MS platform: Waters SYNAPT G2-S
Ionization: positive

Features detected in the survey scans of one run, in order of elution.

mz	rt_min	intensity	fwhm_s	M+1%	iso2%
226.180	26.94	5.9e2	5	-	-
217.105	26.94	4.5e2	5	-	-
428.252	26.94	4.3e2	7	-	-
198.939	26.94	4.1e2	6	-	-
316.927	26.94	6.0e2	1	-	-
150.113	26.95	4.2e2	1	-	-
428.259	26.95	3.7e2	2	-	-
469.293	26.95	3.7e2	1	-	-
664.394	26.95	9.6e2	3	21	-
716.931	26.95	6.2e2	4	-	-
318.928	26.95	3.9e2	3	-	-
467.272	26.95	3.7e2	1	-	-
472.949	26.95	4.1e2	4	-	-
463.285	26.96	6.3e2	2	-	-
347.206	26.98	5.1e2	4	-	-
443.267	26.98	8.7e2	4	-	-
472.619	26.98	6.3e2	5	-	-
194.119	26.98	4.1e2	3	-	-
279.090	26.99	3.6e2	3	-	-
611.846	26.99	3.3e2	2	-	-
226.180	26.99	6.4e2	5	-	-
457.946	26.99	5.2e2	1	-	-
642.876	26.99	5.6e2	5	-	-
620.364	26.99	4.8e2	4	-	-
651.394	26.99	4.6e2	4	-	-
478.623	26.99	4.5e2	3	-	-
215.127	26.99	4.5e2	6	-	-
448.609	27.00	6.7e2	1	-	-
695.418	27.00	6.4e2	1	-	-
598.351	27.00	3.9e2	2	-	-
482.614	27.00	3.8e2	3	-	-
179.107	27.00	3.4e2	1	-	-
541.317	27.00	3.2e2	8	-	-
673.416	27.00	5.9e2	6	-	-
468.954	27.00	3.9e2	1	-	-
327.200	27.00	3.6e2	5	-	-
716.936	27.00	7.3e2	2	-	-
673.395	27.01	3.5e2	1	-	-
463.620	27.01	7.0e2	1	-	-
686.414	27.01	3.9e2	1	-	-
546.988	27.01	3.1e2	2	50	-
347.208	27.01	3.1e2	1	-	-
694.929	27.02	6.8e2	2	-	-
641.880	27.02	5.3e2	6	-	-
467.274	27.02	4.8e2	1	-	-
561.667	27.02	3.4e2	3	134	-
448.602	27.02	5.7e2	3	-	-
576.344	27.02	4.2e2	2	-	-
452.931	27.02	3.3e2	2	-	-
650.893	27.03	7.9e2	6	-	-
664.896	27.03	6.2e2	2	-	-
483.965	27.03	5.0e2	2	-	-
428.254	27.03	6.5e2	1	-	-
279.090	27.03	5.1e2	2	-	-
642.886	27.03	4.0e2	2	-	-
134.117	27.03	3.2e2	10	-	-
472.946	27.04	3.9e2	3	-	-
219.137	27.04	3.1e2	4	-	-
463.950	27.04	6.0e2	4	-	-
89.060	27.04	5.0e2	2	-	-
650.403	27.04	3.7e2	1	98	-
458.608	27.04	3.4e2	2	-	-
567.331	27.04	3.1e2	3	-	-
448.938	27.04	3.8e2	1	-	-
101.008	27.04	3.4e2	3	-	-
642.368	27.05	6.7e2	1	-	-
642.385	27.05	6.6e2	2	-	-
371.225	27.05	3.2e2	4	-	-
452.939	27.05	4.5e2	4	-	-
428.255	27.05	8.8e2	2	-	-
685.908	27.05	8.8e2	1	-	-
422.579	27.05	6.6e2	3	60	-
442.924	27.06	4.5e2	4	-	-
468.952	27.06	4.1e2	2	114	-
708.415	27.06	4.0e2	3	-	-
283.173	27.06	3.6e2	1	-	-
277.041	27.06	3.5e2	7	-	-
484.298	27.06	3.1e2	2	-	-
555.991	27.06	3.7e2	2	-	-
443.597	27.06	3.6e2	5	-	-
437.258	27.06	7.2e2	2	-	-
576.677	27.06	3.4e2	4	-	-
561.664	27.06	3.2e2	2	-	-
478.959	27.07	3.9e2	1	-	-
707.919	27.07	3.7e2	2	-	-
182.963	27.07	3.1e2	4	-	-
291.155	27.08	3.6e2	8	-	-
219.138	27.09	5.5e2	5	-	-
458.283	27.09	3.1e2	2	-	-
466.939	27.09	9.2e2	2	-	-
235.169	27.09	4.9e2	13	-	-
686.397	27.09	4.2e2	2	-	-
473.283	27.09	3.6e2	4	-	-
589.336	27.09	3.2e2	1	-	-
226.182	27.09	3.1e2	2	-	-
472.608	27.10	7.6e2	2	-	-
663.889	27.10	7.2e2	3	-	-
642.873	27.10	6.8e2	2	-	-
650.898	27.10	5.0e2	1	-	-
672.394	27.10	4.7e2	1	-	-
177.127	27.10	4.5e2	4	-	-
716.943	27.10	4.0e2	1	-	-
248.161	27.10	3.6e2	3	-	-
463.949	27.10	6.7e2	3	-	-
177.112	27.10	4.4e2	4	-	-
625.359	27.10	4.0e2	1	-	-
214.915	27.10	3.1e2	5	-	-
468.957	27.11	9.0e2	5	-	-
641.881	27.11	4.6e2	1	-	-
478.623	27.11	4.6e2	4	-	-
707.917	27.11	6.0e2	2	-	-
161.097	27.11	3.7e2	3	-	-
422.917	27.12	5.1e2	1	-	-
565.324	27.12	3.2e2	2	-	-
478.628	27.12	8.3e2	2	-	-
483.632	27.12	7.7e2	2	62	-
650.898	27.12	3.3e2	2	-	-
452.603	27.12	9.0e2	2	-	-
498.300	27.12	4.2e2	4	-	-
677.892	27.13	3.7e2	3	-	-
486.956	27.14	9.4e2	4	-	-
695.924	27.14	5.0e2	3	-	-
481.277	27.14	4.9e2	2	-	-
634.365	27.14	3.9e2	3	-	-
612.347	27.14	3.8e2	3	-	-
664.889	27.14	5.5e2	7	-	-
673.408	27.14	4.2e2	4	-	-
643.381	27.14	3.8e2	2	-	-
664.399	27.14	3.6e2	3	-	-
486.962	27.14	6.1e2	2	-	-
677.391	27.14	3.9e2	4	-	-
738.443	27.14	3.7e2	3	112	-
491.949	27.14	3.6e2	3	-	-
164.042	27.14	3.5e2	2	-	-
472.947	27.15	6.9e2	3	-	-
443.262	27.15	5.1e2	3	-	-
547.325	27.15	3.2e2	4	-	-
686.394	27.15	5.0e2	2	88	-
498.307	27.15	7.6e2	1	-	-
672.413	27.15	5.0e2	2	-	-
422.580	27.15	4.4e2	1	-	-
279.092	27.16	6.4e2	2	-	-
483.625	27.16	3.4e2	1	131	-
442.937	27.16	3.3e2	1	-	-
487.290	27.16	7.7e2	5	-	-
459.591	27.16	3.1e2	2	-	-
463.950	27.16	7.6e2	2	-	-
458.607	27.16	5.8e2	1	-	-
481.615	27.16	4.4e2	11	-	-
716.437	27.17	9.1e2	4	76	-
492.632	27.17	7.5e2	2	24	-
591.016	27.17	5.9e2	1	-	-
448.607	27.17	4.7e2	2	-	-
642.876	27.17	8.4e2	4	-	-
209.153	27.17	7.0e2	8	-	-
487.284	27.17	5.0e2	2	-	-
590.339	27.17	4.5e2	1	-	-
164.043	27.17	4.0e2	1	-	-
466.600	27.17	9.3e2	3	-	-
469.290	27.18	8.2e2	5	-	-
459.258	27.18	5.0e2	1	-	-
239.149	27.18	3.9e2	7	-	-
589.340	27.18	3.5e2	9	-	-
576.675	27.18	3.4e2	2	-	-
687.408	27.18	3.9e2	8	-	-
294.205	27.18	3.4e2	2	-	-
469.624	27.18	3.4e2	4	-	-
541.649	27.18	3.3e2	3	-	-
611.854	27.19	4.9e2	6	-	-
650.394	27.19	3.5e2	5	-	-
686.901	27.21	6.1e2	4	-	-
664.894	27.21	4.0e2	6	-	-
422.575	27.21	3.2e2	2	-	-
481.281	27.22	6.9e2	5	-	-
555.349	27.22	5.4e2	4	66	-
208.169	27.22	5.0e2	4	-	-
493.299	27.22	5.0e2	3	-	-
556.325	27.22	5.3e2	3	-	-
235.168	27.22	4.9e2	5	-	-
467.270	27.22	3.7e2	3	-	-
620.367	27.22	6.9e2	2	-	-
738.944	27.23	5.8e2	2	105	-
643.378	27.23	5.1e2	2	-	-
483.638	27.23	3.8e2	2	-	-
634.363	27.23	5.4e2	5	-	-
695.926	27.23	4.7e2	2	-	-
466.612	27.23	3.8e2	2	-	-
498.310	27.23	4.5e2	2	-	-
597.851	27.23	3.8e2	5	-	-
576.341	27.23	3.5e2	2	84	-
696.894	27.23	3.5e2	2	-	-
677.387	27.23	3.3e2	5	-	-
704.884	27.23	3.3e2	3	-	-
437.586	27.24	5.5e2	7	-	-
642.875	27.25	8.2e2	4	-	-
442.927	27.25	6.6e2	3	-	-
97.969	27.25	3.2e2	9	-	-
194.117	27.25	3.7e2	9	-	-
606.366	27.25	3.4e2	4	-	-
498.303	27.25	6.3e2	4	-	-
633.858	27.25	5.5e2	1	-	-
686.906	27.26	6.5e2	3	-	-
619.864	27.27	4.3e2	4	-	-
487.296	27.27	5.7e2	4	-	-
695.921	27.27	4.3e2	4	-	-
239.147	27.27	4.0e2	3	-	-
137.096	27.27	3.1e2	2	-	-
477.959	27.27	9.0e2	2	-	-
716.438	27.27	5.2e2	3	-	-
498.641	27.27	4.5e2	2	-	-
173.079	27.27	3.1e2	4	-	-
486.960	27.28	8.6e2	2	-	-
686.393	27.28	5.7e2	3	70	-
199.179	27.28	3.4e2	1	-	-
469.298	27.28	3.4e2	1	-	-
481.281	27.28	7.9e2	4	-	-
685.914	27.28	4.9e2	1	-	-
633.865	27.28	4.4e2	5	60	-
371.228	27.28	3.4e2	2	-	-
442.931	27.29	8.0e2	2	-	-
448.606	27.29	6.8e2	5	-	-
473.286	27.29	3.8e2	2	-	-
195.121	27.29	3.5e2	2	-	-
492.637	27.29	7.9e2	1	-	-
633.364	27.29	5.2e2	3	-	-
177.113	27.29	5.1e2	2	-	-
589.842	27.29	3.1e2	8	-	-
101.008	27.30	3.6e2	15	-	-
597.853	27.30	3.4e2	5	-	-
483.962	27.30	6.4e2	2	-	-
208.170	27.30	3.7e2	4	-	-
611.851	27.30	3.7e2	3	-	-
576.335	27.30	3.6e2	1	-	-
458.273	27.30	7.8e2	2	-	-
443.265	27.31	8.5e2	5	-	-
463.950	27.31	7.1e2	2	51	-
492.968	27.31	6.2e2	5	-	-
469.288	27.31	4.7e2	2	-	-
121.039	27.31	3.5e2	3	-	-
642.882	27.32	7.2e2	2	-	-
173.081	27.32	3.4e2	1	-	-
214.916	27.32	3.2e2	2	-	-
567.327	27.32	3.2e2	3	-	-
472.619	27.32	8.3e2	2	-	-
252.205	27.32	4.2e2	2	-	-
149.023	27.33	9.4e2	24	-	-
487.289	27.33	9.1e2	4	-	-
442.929	27.33	8.8e2	3	16	-
498.300	27.33	5.0e2	2	-	-
620.865	27.33	4.6e2	4	-	-
672.914	27.33	5.5e2	2	-	-
738.433	27.33	5.3e2	2	-	-
479.608	27.33	3.5e2	3	-	-
195.124	27.33	3.5e2	7	-	-
591.019	27.34	5.3e2	1	-	-
686.415	27.34	4.9e2	3	29	-
633.858	27.34	4.3e2	1	-	-
443.599	27.34	3.4e2	6	41	-
371.225	27.34	3.3e2	3	-	-
237.171	27.34	3.3e2	1	-	-
620.364	27.34	8.4e2	6	-	-
226.179	27.35	7.5e2	3	-	-
663.889	27.35	5.8e2	8	-	-
498.633	27.35	3.2e2	1	-	-
437.261	27.35	7.9e2	2	-	-
685.914	27.35	3.4e2	2	-	-
217.105	27.36	3.6e2	10	-	-
467.275	27.37	8.0e2	3	-	-
708.414	27.37	6.3e2	1	-	-
589.340	27.37	5.5e2	2	-	-
673.408	27.37	5.3e2	2	-	-
695.407	27.37	4.9e2	3	-	-
481.616	27.37	6.7e2	9	-	-
650.388	27.37	3.7e2	2	-	-
487.631	27.37	5.1e2	1	-	-
484.298	27.37	3.5e2	2	-	-
442.932	27.38	9.2e2	1	-	-
620.361	27.38	7.2e2	3	41	-
498.643	27.38	5.8e2	4	-	-
663.885	27.38	3.2e2	4	-	-
492.968	27.38	9.0e2	1	-	-
620.372	27.38	3.8e2	2	-	-
193.122	27.38	3.2e2	1	-	-
738.444	27.39	8.7e2	2	-	-
463.952	27.39	5.7e2	1	-	-
212.166	27.39	3.4e2	5	-	-
708.409	27.39	5.6e2	1	-	-
687.408	27.39	4.1e2	4	-	-
498.975	27.39	3.8e2	2	-	-
481.609	27.39	5.9e2	2	-	-
656.376	27.40	4.4e2	3	-	-
717.939	27.40	4.3e2	3	-	-
611.849	27.40	4.3e2	2	72	-
467.606	27.40	3.8e2	4	-	-
738.953	27.40	6.4e2	4	64	-
739.440	27.40	5.0e2	4	-	-
699.910	27.40	3.8e2	1	-	-
567.326	27.40	3.7e2	2	-	-
150.112	27.40	3.3e2	3	-	-
498.641	27.40	4.5e2	5	-	-
452.598	27.41	6.3e2	4	-	-
210.183	27.41	4.5e2	3	-	-
641.876	27.41	4.3e2	3	-	-
437.590	27.41	6.9e2	1	-	-
665.396	27.41	5.9e2	5	-	-
468.958	27.41	4.5e2	10	-	-
493.303	27.41	4.3e2	5	-	-
210.185	27.41	5.2e2	8	-	-
695.431	27.41	4.3e2	3	-	-
672.409	27.42	6.1e2	2	-	-
452.258	27.42	5.4e2	4	-	-
484.305	27.42	4.7e2	3	-	-
633.365	27.42	4.5e2	3	-	-
708.419	27.42	8.4e2	4	-	-
716.946	27.42	5.8e2	3	-	-
437.924	27.42	4.3e2	4	-	-
481.948	27.42	3.9e2	3	-	-
478.631	27.45	5.6e2	3	-	-
279.096	27.45	4.3e2	4	-	-
655.882	27.45	8.9e2	2	-	-
665.386	27.45	6.4e2	4	-	-
177.109	27.45	3.8e2	4	-	-
729.928	27.45	3.8e2	4	75	-
699.405	27.45	3.3e2	6	-	-
634.361	27.45	6.6e2	4	-	-
619.867	27.45	6.2e2	1	-	-
686.898	27.45	5.4e2	2	-	-
633.869	27.45	4.3e2	4	-	-
89.060	27.46	5.8e2	6	-	-
677.891	27.46	3.6e2	8	-	-
421.654	27.47	6.5e2	2	-	-
161.095	27.47	4.2e2	7	-	-
498.637	27.47	7.0e2	3	49	-
708.916	27.47	6.2e2	4	-	-
717.933	27.47	4.0e2	3	-	-
642.380	27.48	7.9e2	4	27	-
633.861	27.48	4.7e2	2	-	-
632.466	27.48	4.5e2	2	-	-
343.200	27.48	3.7e2	2	-	-
488.294	27.48	3.2e2	3	-	-
656.376	27.48	8.4e2	6	41	-
473.283	27.48	6.7e2	4	-	-
501.963	27.48	5.7e2	4	-	-
672.908	27.48	4.2e2	3	-	-
687.407	27.48	3.5e2	5	-	-
422.324	27.48	3.3e2	3	-	-
171.149	27.49	6.5e2	8	-	-
493.298	27.49	6.1e2	2	79	-
209.153	27.49	5.0e2	2	-	-
443.597	27.49	4.6e2	2	-	-
498.644	27.49	4.1e2	2	84	-
422.315	27.49	3.2e2	2	-	-
664.899	27.49	8.1e2	4	-	-
655.883	27.49	5.3e2	1	-	-
512.979	27.49	3.4e2	6	-	-
507.305	27.50	8.3e2	2	52	-
137.096	27.50	7.0e2	7	-	-
591.353	27.50	4.1e2	6	-	-
478.964	27.51	4.8e2	1	-	-
422.914	27.51	4.7e2	1	-	-
590.336	27.51	4.1e2	1	-	-
634.863	27.51	3.3e2	12	-	-
484.297	27.51	7.8e2	5	-	-
452.260	27.51	6.8e2	1	-	-
487.625	27.51	6.7e2	8	-	-
68.982	27.51	3.4e2	4	-	-
421.649	27.51	7.2e2	6	94	-
437.257	27.51	5.1e2	4	-	-
467.613	27.51	4.9e2	3	-	-
665.387	27.52	6.5e2	3	-	-
708.912	27.52	5.0e2	3	-	-
473.933	27.52	4.8e2	3	-	-
717.441	27.53	7.1e2	2	-	-
421.654	27.53	6.2e2	1	109	-
507.643	27.53	5.9e2	3	-	-
458.273	27.53	4.4e2	6	49	-
677.895	27.53	3.2e2	4	59	-
632.471	27.54	8.2e2	3	41	-
458.280	27.54	3.2e2	2	-	-
655.876	27.54	8.6e2	3	51	-
501.630	27.54	6.8e2	2	-	-
512.985	27.54	4.9e2	5	-	-
463.949	27.54	3.5e2	8	-	-
612.849	27.54	4.2e2	10	-	-
606.365	27.55	3.9e2	2	-	-
738.452	27.55	8.1e2	1	-	-
437.583	27.55	5.7e2	2	-	-
634.351	27.55	4.0e2	4	-	-
123.080	27.55	7.8e2	18	-	-
492.971	27.55	5.0e2	4	87	-
686.898	27.55	4.3e2	1	-	-
709.415	27.55	3.4e2	5	60	-
578.365	27.56	5.4e2	4	-	-
495.954	27.56	5.4e2	2	-	-
589.342	27.56	3.8e2	2	69	-
513.313	27.56	3.3e2	2	92	-
194.117	27.56	3.2e2	9	-	-
483.627	27.57	7.2e2	2	131	-
208.169	27.57	4.4e2	3	-	-
568.847	27.57	3.6e2	2	-	-
